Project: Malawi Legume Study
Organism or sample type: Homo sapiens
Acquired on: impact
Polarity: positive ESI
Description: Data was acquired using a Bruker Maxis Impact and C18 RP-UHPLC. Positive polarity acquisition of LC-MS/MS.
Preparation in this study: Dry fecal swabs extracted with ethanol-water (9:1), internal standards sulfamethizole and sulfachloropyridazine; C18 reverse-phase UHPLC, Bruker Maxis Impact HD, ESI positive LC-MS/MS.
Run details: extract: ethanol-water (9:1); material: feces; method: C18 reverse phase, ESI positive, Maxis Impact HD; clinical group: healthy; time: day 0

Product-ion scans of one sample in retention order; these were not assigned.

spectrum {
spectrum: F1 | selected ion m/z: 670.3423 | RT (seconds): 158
- 138.0533(26%)
- 144.0656(14%)
- 168.0652(17%)
- 186.0743(24%)
- 204.0874(100%)
- 205.0937(20%)
- 312.1903(16%)
- 545.2961(13%)
- 569.2198(9%)
- 622.0320(34%)
}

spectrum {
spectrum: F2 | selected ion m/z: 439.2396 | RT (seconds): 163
- 147.0441(100%)
- 201.0540(16%)
- 202.0640(10%)
- 204.1015(23%)
- 205.1066(13%)
- 274.1898(11%)
- 275.1790(12%)
- 292.2001(46%)
- 293.2047(18%)
- 439.2393(35%)
}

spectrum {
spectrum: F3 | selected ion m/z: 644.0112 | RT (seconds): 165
- 130.0535(9%)
- 140.0674(26%)
- 162.0609(7%)
- 176.9995(7%)
- 288.9348(9%)
- 373.9859(8%)
- 575.0731(12%)
- 586.5836(9%)
- 622.0400(9%)
- 644.0146(100%)
}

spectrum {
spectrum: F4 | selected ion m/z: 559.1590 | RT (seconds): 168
- 162.0562(100%)
- 163.0579(11%)
- 190.0480(10%)
- 208.0713(16%)
- 300.0474(9%)
- 312.7362(11%)
- 334.0960(15%)
- 352.0906(9%)
- 442.1877(11%)
- 474.7312(12%)
}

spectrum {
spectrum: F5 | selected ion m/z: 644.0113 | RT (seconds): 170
- 141.1006(8%)
- 242.9339(9%)
- 263.1420(9%)
- 361.1978(9%)
- 367.1367(10%)
- 409.9780(10%)
- 511.1517(10%)
- 565.1428(10%)
- 580.1833(9%)
- 644.0101(100%)
}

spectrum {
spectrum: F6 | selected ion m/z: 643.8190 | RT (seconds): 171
- 140.0676(96%)
- 176.0529(73%)
- 187.1138(78%)
- 396.0186(78%)
- 398.2397(80%)
- 407.0133(73%)
- 443.0226(78%)
- 476.0341(100%)
- 526.8861(84%)
- 556.3621(78%)
}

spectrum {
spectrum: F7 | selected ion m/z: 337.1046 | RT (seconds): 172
- 86.0957(7%)
- 120.0828(15%)
- 153.0225(3%)
- 176.1069(4%)
- 209.0599(3%)
- 223.1308(3%)
- 233.1639(3%)
- 255.0619(5%)
- 261.1620(8%)
- 337.1053(100%)
}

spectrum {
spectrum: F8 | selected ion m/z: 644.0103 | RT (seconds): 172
- 204.0870(8%)
- 311.1230(9%)
- 391.7031(9%)
- 409.4579(9%)
- 483.9209(11%)
- 506.0850(10%)
- 510.9209(9%)
- 536.3433(9%)
- 602.0219(10%)
- 644.0143(100%)
}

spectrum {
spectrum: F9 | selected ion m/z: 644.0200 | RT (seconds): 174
- 138.0543(84%)
- 330.0941(76%)
- 337.1193(65%)
- 511.1606(69%)
- 522.4711(67%)
- 556.7587(82%)
- 594.5645(65%)
- 598.6001(75%)
- 641.3179(100%)
- 641.9302(65%)
}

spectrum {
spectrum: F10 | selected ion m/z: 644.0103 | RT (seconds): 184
- 227.9527(12%)
- 313.0920(11%)
- 340.9801(12%)
- 362.9272(11%)
- 395.0100(11%)
- 448.2137(11%)
- 521.0680(13%)
- 593.1500(12%)
- 633.8206(12%)
- 644.0063(100%)
}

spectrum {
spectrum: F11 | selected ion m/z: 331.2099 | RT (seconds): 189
- 149.0581(7%)
- 153.0975(4%)
- 153.1243(4%)
- 155.1080(4%)
- 167.0842(4%)
- 237.0206(4%)
- 315.3031(4%)
- 321.0985(5%)
- 329.1972(13%)
- 331.2090(100%)
}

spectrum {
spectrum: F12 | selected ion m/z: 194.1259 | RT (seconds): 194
- 96.0906(28%)
- 118.0591(13%)
- 129.0211(15%)
- 135.0451(100%)
- 138.0527(13%)
- 175.0353(18%)
- 182.0546(25%)
}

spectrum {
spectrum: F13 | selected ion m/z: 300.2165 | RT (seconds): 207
- 85.0278(46%)
- 90.0626(11%)
- 139.1106(15%)
- 171.0638(11%)
- 181.0609(9%)
- 187.0624(9%)
- 241.1361(14%)
- 250.1088(10%)
- 255.1149(14%)
- 300.2138(100%)
}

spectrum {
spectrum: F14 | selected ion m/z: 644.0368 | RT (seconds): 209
- 142.9368(87%)
- 201.0084(84%)
- 231.0233(89%)
- 346.8245(89%)
- 353.1364(84%)
- 378.0108(92%)
- 424.8186(84%)
- 449.0050(95%)
- 478.0009(84%)
- 521.9116(100%)
}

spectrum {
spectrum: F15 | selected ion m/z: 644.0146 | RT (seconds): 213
- 115.0380(29%)
- 175.0612(17%)
- 215.0711(9%)
- 307.0729(11%)
- 420.9613(9%)
- 439.3383(9%)
- 458.3621(10%)
- 541.1905(9%)
- 554.9541(11%)
- 644.0183(100%)
}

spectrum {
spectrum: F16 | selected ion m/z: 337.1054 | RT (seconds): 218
- 201.9941(3%)
- 232.1142(3%)
- 270.0735(4%)
- 294.0002(4%)
- 294.0891(4%)
- 304.0199(3%)
- 305.1304(3%)
- 328.7024(3%)
- 335.1915(3%)
- 337.1066(100%)
}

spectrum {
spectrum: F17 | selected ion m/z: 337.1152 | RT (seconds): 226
- 184.0753(63%)
- 197.0910(80%)
- 214.1125(60%)
- 287.0131(60%)
- 291.1140(73%)
- 292.0859(67%)
- 299.9398(63%)
- 304.0516(85%)
- 319.9950(73%)
- 331.2138(100%)
}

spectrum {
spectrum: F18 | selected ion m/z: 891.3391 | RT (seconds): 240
- 178.8791(12%)
- 297.1267(61%)
- 515.1036(12%)
- 583.2594(100%)
- 584.2655(44%)
- 585.2581(15%)
- 759.2924(15%)
- 760.2797(16%)
- 761.2894(11%)
- 891.3284(82%)
}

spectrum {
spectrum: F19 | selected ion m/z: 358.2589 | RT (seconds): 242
- 81.0698(16%)
- 85.0303(7%)
- 137.1303(11%)
- 155.1408(9%)
- 179.1278(5%)
- 196.1382(5%)
- 225.1526(5%)
- 324.1041(5%)
- 356.2678(9%)
- 358.2551(100%)
}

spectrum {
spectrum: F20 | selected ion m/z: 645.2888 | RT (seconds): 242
- 253.1253(74%)
- 293.1281(45%)
- 297.1232(48%)
- 337.1201(67%)
- 357.1507(56%)
- 415.3181(50%)
- 522.2186(58%)
- 539.1343(46%)
- 598.3110(45%)
- 613.2564(100%)
}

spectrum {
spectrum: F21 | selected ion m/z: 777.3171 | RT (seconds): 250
- 241.1307(9%)
- 271.1422(11%)
- 285.1248(10%)
- 299.1385(100%)
- 300.1486(25%)
- 301.1488(11%)
- 303.1311(19%)
- 475.1693(20%)
- 476.1787(15%)
- 601.2665(15%)
}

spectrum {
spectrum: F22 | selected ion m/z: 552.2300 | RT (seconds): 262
- 89.0599(18%)
- 124.0808(22%)
- 133.0861(21%)
- 395.2279(34%)
- 413.2357(43%)
- 431.2487(26%)
- 493.1895(21%)
- 511.1986(32%)
- 529.2137(100%)
- 530.2172(38%)
}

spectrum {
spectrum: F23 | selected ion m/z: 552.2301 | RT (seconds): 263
- 80.0559(17%)
- 133.0842(17%)
- 395.2241(15%)
- 413.2348(43%)
- 431.2486(26%)
- 493.1948(27%)
- 511.2046(30%)
- 529.2135(100%)
- 530.2191(35%)
- 531.2213(10%)
}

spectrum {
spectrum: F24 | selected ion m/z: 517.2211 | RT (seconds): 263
- 142.9381(100%)
- 144.9375(16%)
- 159.1202(10%)
- 199.1163(11%)
- 295.1748(10%)
- 297.9291(10%)
- 380.1898(10%)
- 438.3135(14%)
- 515.2238(10%)
- 517.2197(51%)
}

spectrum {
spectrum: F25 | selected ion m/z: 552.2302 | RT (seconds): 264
- 102.0681(11%)
- 395.2266(10%)
- 413.2381(47%)
- 414.2398(14%)
- 431.2450(15%)
- 493.1902(22%)
- 511.2039(26%)
- 529.2156(100%)
- 530.2208(16%)
- 531.2156(10%)
}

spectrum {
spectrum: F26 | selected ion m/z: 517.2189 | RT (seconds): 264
- 117.0581(10%)
- 142.9380(100%)
- 144.0766(11%)
- 162.1108(18%)
- 199.0959(13%)
- 310.8987(11%)
- 337.1177(10%)
- 357.2822(16%)
- 419.7997(12%)
- 517.2213(100%)
}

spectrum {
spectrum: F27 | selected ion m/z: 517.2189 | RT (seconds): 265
- 94.0904(9%)
- 142.9181(9%)
- 142.9396(100%)
- 160.9501(13%)
- 162.1102(25%)
- 196.0838(12%)
- 431.3518(10%)
- 444.9666(10%)
- 497.3484(10%)
- 517.2189(38%)
}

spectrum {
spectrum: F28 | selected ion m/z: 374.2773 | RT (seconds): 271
- 145.1001(9%)
- 159.1157(7%)
- 213.1630(8%)
- 239.1790(11%)
- 245.1540(8%)
- 247.1710(7%)
- 254.2021(10%)
- 355.2628(100%)
- 356.2668(29%)
- 374.2770(13%)
}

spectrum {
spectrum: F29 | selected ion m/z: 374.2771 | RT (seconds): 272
- 145.1008(6%)
- 159.1171(6%)
- 199.1482(6%)
- 213.1639(6%)
- 239.1794(9%)
- 245.1532(8%)
- 337.2523(6%)
- 355.2632(100%)
- 356.2663(30%)
- 374.2775(10%)
}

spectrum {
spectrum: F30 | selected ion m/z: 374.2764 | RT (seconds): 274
- 145.1009(5%)
- 159.1160(5%)
- 213.1633(6%)
- 239.1796(8%)
- 245.1536(7%)
- 254.2015(6%)
- 337.2554(5%)
- 355.2632(100%)
- 356.2663(30%)
- 374.2780(9%)
}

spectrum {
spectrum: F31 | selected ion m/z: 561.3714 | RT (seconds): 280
- 142.9389(17%)
- 149.1323(13%)
- 255.2082(13%)
- 283.2335(14%)
- 287.3157(14%)
- 291.9892(11%)
- 367.3434(28%)
- 383.3475(16%)
- 477.9990(12%)
- 561.3633(100%)
}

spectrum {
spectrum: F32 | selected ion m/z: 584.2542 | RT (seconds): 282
- 195.0933(8%)
- 199.0235(11%)
- 209.1069(9%)
- 225.0993(7%)
- 279.1132(8%)
- 297.1224(100%)
- 298.1271(12%)
- 299.1401(8%)
- 317.1289(8%)
- 584.2584(74%)
}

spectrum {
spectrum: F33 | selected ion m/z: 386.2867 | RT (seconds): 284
- 83.0849(9%)
- 95.0850(12%)
- 97.0988(9%)
- 107.0828(9%)
- 109.1022(9%)
- 137.0571(10%)
- 145.1050(11%)
- 183.1730(17%)
- 350.0170(10%)
- 386.2873(100%)
}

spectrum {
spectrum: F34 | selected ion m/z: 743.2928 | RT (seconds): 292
- 142.9384(23%)
- 227.1177(31%)
- 287.1384(27%)
- 297.1265(16%)
- 299.1375(67%)
- 300.1414(18%)
- 415.1479(30%)
- 439.1553(16%)
- 457.1676(100%)
- 743.3000(70%)
}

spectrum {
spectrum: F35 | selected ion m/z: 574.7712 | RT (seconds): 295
- 163.1471(10%)
- 187.0246(10%)
- 219.0153(10%)
- 279.0416(14%)
- 481.0826(15%)
- 482.0905(13%)
- 554.2606(11%)
- 563.2631(100%)
- 563.7559(48%)
- 564.2632(14%)
}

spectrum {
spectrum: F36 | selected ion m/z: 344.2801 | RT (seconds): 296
- 85.0270(100%)
- 99.0838(38%)
- 105.0328(28%)
- 144.1032(24%)
- 209.1858(33%)
- 298.0269(26%)
- 328.1309(25%)
- 329.1823(28%)
- 330.1264(30%)
- 342.2551(43%)
}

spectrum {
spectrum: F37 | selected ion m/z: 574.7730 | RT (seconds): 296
- 127.0392(10%)
- 217.1982(10%)
- 297.1365(9%)
- 481.0897(25%)
- 482.0934(16%)
- 513.2026(14%)
- 563.1478(12%)
- 563.2610(100%)
- 563.7689(56%)
- 564.2597(12%)
}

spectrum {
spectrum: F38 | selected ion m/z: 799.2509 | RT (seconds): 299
- 216.0777(9%)
- 329.1286(9%)
- 337.0838(26%)
- 355.0958(98%)
- 452.9791(9%)
- 565.7288(9%)
- 602.6313(9%)
- 623.2064(14%)
- 624.2198(10%)
- 641.2272(100%)
}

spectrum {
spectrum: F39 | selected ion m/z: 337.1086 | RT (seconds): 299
- 123.1233(6%)
- 184.1247(4%)
- 205.0204(4%)
- 264.0329(4%)
- 286.0171(4%)
- 293.0209(5%)
- 296.1323(4%)
- 314.0076(4%)
- 335.1800(6%)
- 337.1054(100%)
}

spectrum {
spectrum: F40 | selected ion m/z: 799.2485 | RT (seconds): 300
- 337.0830(15%)
- 343.0984(20%)
- 355.0979(57%)
- 583.2729(17%)
- 623.2103(14%)
- 641.1496(15%)
- 641.2318(100%)
- 642.2227(20%)
- 643.2356(19%)
- 683.2100(23%)
}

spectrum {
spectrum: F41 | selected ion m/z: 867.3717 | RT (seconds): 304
- 317.0984(3%)
- 437.2018(7%)
- 453.1671(100%)
- 454.1730(47%)
- 455.1660(16%)
- 456.0465(3%)
- 503.2536(3%)
- 507.2418(3%)
- 578.2796(3%)
- 854.8074(3%)
}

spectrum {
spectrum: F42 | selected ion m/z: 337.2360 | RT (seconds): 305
- 162.1117(16%)
- 211.0721(13%)
- 214.0172(20%)
- 243.9920(15%)
- 277.9433(12%)
- 284.0521(14%)
- 300.0319(14%)
- 303.2472(16%)
- 306.0950(25%)
- 337.2316(100%)
}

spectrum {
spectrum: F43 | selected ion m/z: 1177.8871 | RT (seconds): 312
- 339.2686(3%)
- 357.2794(100%)
- 358.2827(24%)
- 359.2854(3%)
- 375.2904(11%)
- 376.2938(2%)
- 749.5721(2%)
- 785.5938(37%)
- 786.5977(18%)
- 787.6006(5%)
}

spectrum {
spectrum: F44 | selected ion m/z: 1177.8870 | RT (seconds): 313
- 195.1367(3%)
- 339.2671(4%)
- 357.2786(100%)
- 358.2806(22%)
- 359.2852(6%)
- 375.2897(14%)
- 749.5719(3%)
- 785.5950(31%)
- 786.5946(17%)
- 787.5936(5%)
}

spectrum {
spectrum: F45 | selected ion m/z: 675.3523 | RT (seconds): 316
- 180.9659(12%)
- 255.1089(12%)
- 299.1502(13%)
- 303.1066(12%)
- 334.9904(13%)
- 513.3014(33%)
- 514.3013(19%)
- 536.5127(12%)
- 642.0266(13%)
- 675.3508(100%)
}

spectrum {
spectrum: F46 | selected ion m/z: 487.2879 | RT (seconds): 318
- 140.9972(10%)
- 162.1116(16%)
- 166.0679(11%)
- 313.2772(15%)
- 362.7816(10%)
- 426.1956(11%)
- 435.0273(12%)
- 447.0952(10%)
- 485.2846(12%)
- 487.2877(100%)
}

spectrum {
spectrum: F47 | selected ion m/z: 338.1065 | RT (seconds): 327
- 84.9601(32%)
- 89.0590(33%)
- 165.0873(36%)
- 215.0273(32%)
- 233.1045(38%)
- 247.0809(33%)
- 292.9164(36%)
- 309.1779(44%)
- 330.9595(35%)
- 338.1027(100%)
}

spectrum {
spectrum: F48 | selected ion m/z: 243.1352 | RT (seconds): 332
- 109.0556(6%)
- 124.9888(4%)
- 133.9713(4%)
- 139.0488(4%)
- 144.0076(4%)
- 201.0098(3%)
- 213.0675(3%)
- 213.9538(4%)
- 222.0344(4%)
- 243.1356(100%)
}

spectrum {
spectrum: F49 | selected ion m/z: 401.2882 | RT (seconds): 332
- 189.0056(8%)
- 193.0421(7%)
- 287.9524(7%)
- 357.0228(9%)
- 369.0878(9%)
- 376.9927(12%)
- 383.2923(8%)
- 399.2388(8%)
- 399.3148(11%)
- 401.2906(100%)
}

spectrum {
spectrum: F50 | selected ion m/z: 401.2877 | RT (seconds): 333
- 151.1389(13%)
- 162.0076(11%)
- 189.0826(13%)
- 332.8886(10%)
- 351.0667(11%)
- 381.2111(10%)
- 383.2859(11%)
- 384.2836(11%)
- 399.4029(13%)
- 401.2857(100%)
}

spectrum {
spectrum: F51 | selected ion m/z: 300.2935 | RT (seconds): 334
- 141.0181(7%)
- 165.0725(6%)
- 174.9068(6%)
- 248.9997(6%)
- 252.2665(12%)
- 253.1142(6%)
- 266.9779(6%)
- 282.2795(100%)
- 283.2816(28%)
- 284.3013(15%)
}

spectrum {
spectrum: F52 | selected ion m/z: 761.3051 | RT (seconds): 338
- 184.0733(33%)
- 240.1281(17%)
- 297.1274(24%)
- 299.1398(100%)
- 300.1404(35%)
- 301.1511(14%)
- 475.1681(61%)
- 476.1797(15%)
- 477.1786(15%)
- 583.2582(13%)
}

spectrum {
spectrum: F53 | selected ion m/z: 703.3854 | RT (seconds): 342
- 79.9949(14%)
- 184.0734(28%)
- 185.0741(9%)
- 269.9253(10%)
- 347.0540(10%)
- 388.1687(9%)
- 539.2679(9%)
- 566.5663(9%)
- 644.0195(50%)
- 703.3929(100%)
}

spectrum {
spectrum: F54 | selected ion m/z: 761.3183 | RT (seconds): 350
- 122.9382(12%)
- 140.0678(11%)
- 184.0756(22%)
- 297.1226(12%)
- 299.1399(100%)
- 300.1469(22%)
- 475.1737(92%)
- 476.1734(18%)
- 583.2670(12%)
- 639.4705(12%)
}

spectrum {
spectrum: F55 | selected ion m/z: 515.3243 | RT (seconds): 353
- 104.1067(10%)
- 172.0695(8%)
- 184.0772(22%)
- 269.0844(8%)
- 283.0705(7%)
- 391.9578(8%)
- 455.2311(7%)
- 481.2488(11%)
- 502.3047(8%)
- 515.3196(100%)
}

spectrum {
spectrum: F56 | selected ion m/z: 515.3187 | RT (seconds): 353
- 165.1738(6%)
- 184.0744(9%)
- 372.3689(6%)
- 398.7112(8%)
- 405.0861(6%)
- 418.9670(5%)
- 444.9806(5%)
- 472.5477(5%)
- 513.2926(8%)
- 515.3222(100%)
}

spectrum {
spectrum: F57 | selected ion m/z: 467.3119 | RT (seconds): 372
- 116.0721(8%)
- 155.0129(7%)
- 173.0144(11%)
- 299.8687(7%)
- 309.1430(13%)
- 333.0874(7%)
- 421.0445(8%)
- 424.2286(7%)
- 465.7125(9%)
- 467.3136(100%)
}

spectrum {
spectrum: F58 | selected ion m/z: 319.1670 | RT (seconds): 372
- 122.0281(6%)
- 149.0595(5%)
- 172.9484(5%)
- 262.8571(5%)
- 268.0982(5%)
- 276.8595(10%)
- 277.1509(7%)
- 280.3456(5%)
- 317.1146(7%)
- 319.1677(100%)
}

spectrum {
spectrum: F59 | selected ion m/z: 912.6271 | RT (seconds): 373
- 477.6907(21%)
- 479.5872(17%)
- 496.3296(15%)
- 524.7981(22%)
- 534.2514(15%)
- 713.2426(16%)
- 828.9996(18%)
- 850.3957(14%)
- 896.0786(14%)
- 912.6252(100%)
}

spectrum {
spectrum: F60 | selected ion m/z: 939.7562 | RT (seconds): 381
- 321.2130(12%)
- 339.2227(32%)
- 340.2238(7%)
- 345.2405(7%)
- 357.2318(48%)
- 358.2322(7%)
- 375.2433(26%)
- 475.1739(7%)
- 639.4919(100%)
- 640.4935(29%)
}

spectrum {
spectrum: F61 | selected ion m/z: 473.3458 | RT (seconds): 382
- 87.0838(7%)
- 117.0843(5%)
- 144.0667(5%)
- 173.9243(5%)
- 175.1306(7%)
- 221.0800(5%)
- 270.9576(6%)
- 367.2624(6%)
- 429.1927(5%)
- 473.3450(100%)
}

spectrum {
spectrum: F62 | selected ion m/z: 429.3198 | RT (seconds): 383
- 85.0700(5%)
- 130.0651(5%)
- 233.0762(5%)
- 252.0651(5%)
- 338.3103(5%)
- 342.9251(4%)
- 343.0117(5%)
- 426.3582(11%)
- 427.3648(14%)
- 429.3185(100%)
}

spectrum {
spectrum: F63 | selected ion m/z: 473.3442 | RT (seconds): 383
- 80.9486(5%)
- 117.0961(10%)
- 136.0783(7%)
- 137.0570(6%)
- 175.1184(6%)
- 194.0638(5%)
- 345.2594(7%)
- 386.7299(4%)
- 425.9881(5%)
- 473.3436(100%)
}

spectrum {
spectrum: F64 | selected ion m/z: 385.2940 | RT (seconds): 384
- 104.0509(5%)
- 123.0389(6%)
- 135.1208(10%)
- 213.1631(6%)
- 243.2154(6%)
- 317.7001(5%)
- 323.2455(5%)
- 326.9694(5%)
- 367.3277(15%)
- 385.2937(100%)
}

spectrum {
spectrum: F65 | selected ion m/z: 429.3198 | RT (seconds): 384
- 144.0993(7%)
- 171.1010(7%)
- 231.9860(7%)
- 236.1060(7%)
- 326.2330(7%)
- 339.2232(8%)
- 426.3129(8%)
- 426.3643(33%)
- 427.3582(30%)
- 429.3224(100%)
}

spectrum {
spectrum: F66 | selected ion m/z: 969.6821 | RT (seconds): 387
- 109.1054(7%)
- 242.2793(6%)
- 264.2704(7%)
- 354.8922(5%)
- 443.1064(5%)
- 629.1944(5%)
- 787.9821(5%)
- 952.6492(5%)
- 966.7405(6%)
- 969.6724(100%)
}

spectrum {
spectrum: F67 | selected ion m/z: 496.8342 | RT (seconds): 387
- 104.1046(38%)
- 136.9476(9%)
- 184.0737(100%)
- 265.0376(12%)
- 313.2780(10%)
- 327.2810(10%)
- 443.1108(9%)
- 464.3064(9%)
- 489.0277(11%)
- 496.8331(45%)
}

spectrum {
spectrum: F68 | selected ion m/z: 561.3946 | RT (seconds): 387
- 81.0708(9%)
- 210.8339(9%)
- 220.0190(9%)
- 245.1227(9%)
- 461.2619(10%)
- 471.4639(10%)
- 489.2896(9%)
- 498.3007(9%)
- 498.7444(9%)
- 561.3997(100%)
}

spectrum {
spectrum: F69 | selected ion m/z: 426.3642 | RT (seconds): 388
- 85.0272(100%)
- 90.9756(18%)
- 240.0788(12%)
- 309.0263(12%)
- 311.0545(17%)
- 366.2711(12%)
- 372.9317(12%)
- 386.2956(15%)
- 394.0410(11%)
- 424.3244(26%)
}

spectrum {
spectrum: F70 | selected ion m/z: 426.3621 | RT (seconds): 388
- 85.0300(81%)
- 144.1022(54%)
- 165.0900(94%)
- 215.0086(59%)
- 226.9486(54%)
- 255.1554(85%)
- 359.2466(56%)
- 406.2928(91%)
- 424.2929(65%)
- 424.3436(100%)
}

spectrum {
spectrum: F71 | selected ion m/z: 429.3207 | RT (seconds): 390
- 85.0279(23%)
- 267.2744(8%)
- 277.9740(8%)
- 302.0317(11%)
- 408.9237(9%)
- 425.0752(8%)
- 426.3235(9%)
- 426.3582(9%)
- 427.3599(26%)
- 429.3167(100%)
}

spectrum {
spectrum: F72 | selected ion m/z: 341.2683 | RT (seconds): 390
- 115.0753(10%)
- 123.1175(8%)
- 196.0411(9%)
- 225.9191(9%)
- 242.9046(9%)
- 244.1133(11%)
- 254.2840(9%)
- 283.0998(9%)
- 339.2930(7%)
- 341.2693(100%)
}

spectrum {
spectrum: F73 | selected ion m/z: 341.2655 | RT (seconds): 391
- 137.1316(9%)
- 140.1183(6%)
- 188.0224(7%)
- 223.1413(8%)
- 282.1375(7%)
- 288.8474(6%)
- 295.1233(9%)
- 330.6645(7%)
- 339.1080(8%)
- 341.2703(100%)
}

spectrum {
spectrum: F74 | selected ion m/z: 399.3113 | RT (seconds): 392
- 85.0267(25%)
- 95.0861(12%)
- 115.9657(21%)
- 131.9380(11%)
- 184.0683(10%)
- 229.0491(11%)
- 308.1993(10%)
- 316.1489(13%)
- 396.7882(11%)
- 399.3108(100%)
}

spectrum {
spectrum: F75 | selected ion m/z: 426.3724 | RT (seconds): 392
- 85.0281(100%)
- 155.0411(14%)
- 165.0907(19%)
- 258.0481(15%)
- 290.9947(14%)
- 352.1096(13%)
- 360.2462(16%)
- 373.2354(14%)
- 385.2810(12%)
- 424.3367(26%)
}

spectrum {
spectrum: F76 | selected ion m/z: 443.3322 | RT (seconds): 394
- 98.9836(8%)
- 117.0281(10%)
- 135.0862(9%)
- 212.0376(8%)
- 318.2818(8%)
- 374.0391(9%)
- 395.0344(11%)
- 441.2599(12%)
- 441.3849(9%)
- 443.3321(100%)
}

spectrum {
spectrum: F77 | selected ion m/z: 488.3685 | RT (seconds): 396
- 98.9833(11%)
- 116.0722(10%)
- 132.0149(14%)
- 137.1370(13%)
- 289.9443(14%)
- 313.2795(12%)
- 317.2063(13%)
- 438.3277(13%)
- 467.1744(11%)
- 488.3688(100%)
}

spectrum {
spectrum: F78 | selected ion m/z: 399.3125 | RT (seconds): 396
- 85.0258(8%)
- 151.9886(5%)
- 185.0793(5%)
- 224.0558(5%)
- 262.9349(5%)
- 299.1433(5%)
- 346.9946(4%)
- 373.2668(4%)
- 377.9608(5%)
- 399.3104(100%)
}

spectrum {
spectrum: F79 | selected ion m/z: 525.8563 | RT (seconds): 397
- 106.0440(22%)
- 133.0848(19%)
- 327.2142(24%)
- 341.3060(100%)
- 354.2973(19%)
- 355.3008(19%)
- 399.1693(23%)
- 422.2762(30%)
- 449.7459(18%)
- 525.8566(86%)
}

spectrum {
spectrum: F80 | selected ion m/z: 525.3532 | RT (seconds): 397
- 106.0479(9%)
- 117.0907(9%)
- 133.0713(7%)
- 215.1466(8%)
- 233.1421(8%)
- 339.2928(10%)
- 341.3084(22%)
- 342.3163(11%)
- 522.3495(19%)
- 525.3505(100%)
}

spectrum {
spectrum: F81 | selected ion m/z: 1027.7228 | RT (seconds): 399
- 142.0215(8%)
- 248.1426(7%)
- 316.7939(7%)
- 391.0641(8%)
- 413.2798(7%)
- 494.0988(9%)
- 830.1041(7%)
- 946.6296(8%)
- 963.6247(8%)
- 1027.7091(100%)
}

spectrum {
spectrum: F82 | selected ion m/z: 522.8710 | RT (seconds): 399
- 88.0395(100%)
- 123.1187(75%)
- 175.1308(54%)
- 228.9778(54%)
- 327.2167(54%)
- 339.2887(88%)
- 341.3029(80%)
- 381.1308(51%)
- 463.3074(54%)
- 517.5321(71%)
}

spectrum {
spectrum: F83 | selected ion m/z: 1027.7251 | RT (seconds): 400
- 207.0662(6%)
- 257.1954(6%)
- 383.9598(6%)
- 849.3068(6%)
- 954.9362(7%)
- 1014.0858(10%)
- 1023.7576(9%)
- 1024.7665(7%)
- 1025.6843(8%)
- 1027.7148(100%)
}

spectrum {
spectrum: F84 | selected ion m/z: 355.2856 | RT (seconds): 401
- 80.9443(33%)
- 81.0681(37%)
- 109.1040(36%)
- 123.1184(48%)
- 131.0139(30%)
- 135.1288(27%)
- 137.0095(30%)
- 220.9474(33%)
- 263.2368(100%)
- 337.2747(55%)
}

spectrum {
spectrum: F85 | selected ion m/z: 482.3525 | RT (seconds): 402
- 104.1110(36%)
- 125.0020(30%)
- 196.1320(28%)
- 283.1763(44%)
- 299.2604(44%)
- 313.2754(37%)
- 341.3065(100%)
- 465.3869(25%)
- 466.2785(36%)
- 480.3450(43%)
}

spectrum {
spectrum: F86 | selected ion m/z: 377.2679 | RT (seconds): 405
- 89.0605(21%)
- 133.0851(11%)
- 177.1217(14%)
- 178.0465(9%)
- 195.1231(77%)
- 196.0957(8%)
- 243.8961(9%)
- 265.0843(9%)
- 327.1775(11%)
- 377.2643(100%)
}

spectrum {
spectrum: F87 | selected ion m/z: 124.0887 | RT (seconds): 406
- 84.0573(3%)
- 124.0871(100%)
}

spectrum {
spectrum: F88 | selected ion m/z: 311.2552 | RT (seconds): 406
- 109.0981(6%)
- 110.9762(8%)
- 124.9960(7%)
- 137.0528(9%)
- 149.0611(6%)
- 164.9403(8%)
- 265.1069(8%)
- 278.1207(14%)
- 309.1892(8%)
- 311.2562(100%)
}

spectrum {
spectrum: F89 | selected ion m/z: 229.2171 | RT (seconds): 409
- 85.0966(11%)
- 89.0594(12%)
- 103.0354(10%)
- 103.0736(14%)
- 109.1013(15%)
- 121.0900(10%)
- 135.0933(16%)
- 175.0158(11%)
- 189.1101(12%)
- 229.2191(100%)
}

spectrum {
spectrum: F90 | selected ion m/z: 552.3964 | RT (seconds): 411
- 81.0304(66%)
- 186.1289(49%)
- 189.0137(56%)
- 233.1802(51%)
- 495.7321(53%)
- 500.9187(56%)
- 527.8402(54%)
- 550.2828(63%)
- 550.6572(100%)
- 552.3973(73%)
}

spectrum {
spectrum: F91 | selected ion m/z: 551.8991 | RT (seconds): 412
- 175.1448(40%)
- 177.1008(38%)
- 184.0717(89%)
- 186.1223(100%)
- 244.1698(57%)
- 274.8770(38%)
- 286.1407(34%)
- 358.2344(39%)
- 413.3537(41%)
- 488.0891(45%)
}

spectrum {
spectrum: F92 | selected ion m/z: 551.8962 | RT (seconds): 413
- 117.0904(40%)
- 180.9635(34%)
- 184.0748(74%)
- 186.1230(100%)
- 198.0656(36%)
- 240.2448(38%)
- 274.1120(39%)
- 344.0750(34%)
- 406.7651(43%)
- 516.2313(36%)
}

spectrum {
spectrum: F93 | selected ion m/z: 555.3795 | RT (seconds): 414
- 139.0719(18%)
- 198.9816(26%)
- 280.9899(22%)
- 293.1343(21%)
- 468.3486(23%)
- 525.8688(21%)
- 543.8738(19%)
- 552.3456(19%)
- 552.6269(25%)
- 555.3752(100%)
}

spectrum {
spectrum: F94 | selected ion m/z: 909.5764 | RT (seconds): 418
- 128.0443(9%)
- 198.0821(8%)
- 261.0320(8%)
- 301.1310(9%)
- 463.0465(10%)
- 539.9886(8%)
- 774.6130(8%)
- 860.5068(11%)
- 863.5709(15%)
- 909.5817(100%)
}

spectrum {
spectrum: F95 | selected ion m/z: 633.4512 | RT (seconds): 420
- 140.0696(9%)
- 187.0591(11%)
- 195.0361(10%)
- 203.1614(12%)
- 211.0715(8%)
- 273.1388(8%)
- 310.1238(10%)
- 505.1874(9%)
- 630.5256(9%)
- 633.4576(100%)
}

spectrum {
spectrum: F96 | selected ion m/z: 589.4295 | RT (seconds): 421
- 179.0537(7%)
- 190.1380(9%)
- 209.1309(8%)
- 233.0249(7%)
- 235.9506(9%)
- 292.2108(8%)
- 321.8648(7%)
- 428.8331(6%)
- 585.8898(6%)
- 589.4329(100%)
}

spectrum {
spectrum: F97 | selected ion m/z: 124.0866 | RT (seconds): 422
- 123.0875(14%)
- 124.0878(100%)
}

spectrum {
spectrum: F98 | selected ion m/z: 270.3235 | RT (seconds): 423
- 86.1005(87%)
- 97.1002(67%)
- 150.0983(64%)
- 156.0114(59%)
- 195.0716(59%)
- 226.0934(74%)
- 228.2379(100%)
- 230.1370(95%)
- 241.0175(67%)
- 261.0702(64%)
}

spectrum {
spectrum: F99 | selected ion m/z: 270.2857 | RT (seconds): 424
- 147.0200(100%)
- 186.0521(40%)
- 212.0393(58%)
- 214.1638(42%)
- 224.7857(48%)
- 228.2303(44%)
- 229.2365(50%)
- 230.1357(60%)
- 253.1731(63%)
- 265.2568(100%)
}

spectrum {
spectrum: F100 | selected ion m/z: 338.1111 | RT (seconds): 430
- 85.1009(17%)
- 185.0149(9%)
- 209.0121(14%)
- 217.0281(10%)
- 235.0755(10%)
- 282.1814(10%)
- 298.9848(9%)
- 320.1465(10%)
- 336.1861(12%)
- 338.1089(100%)
}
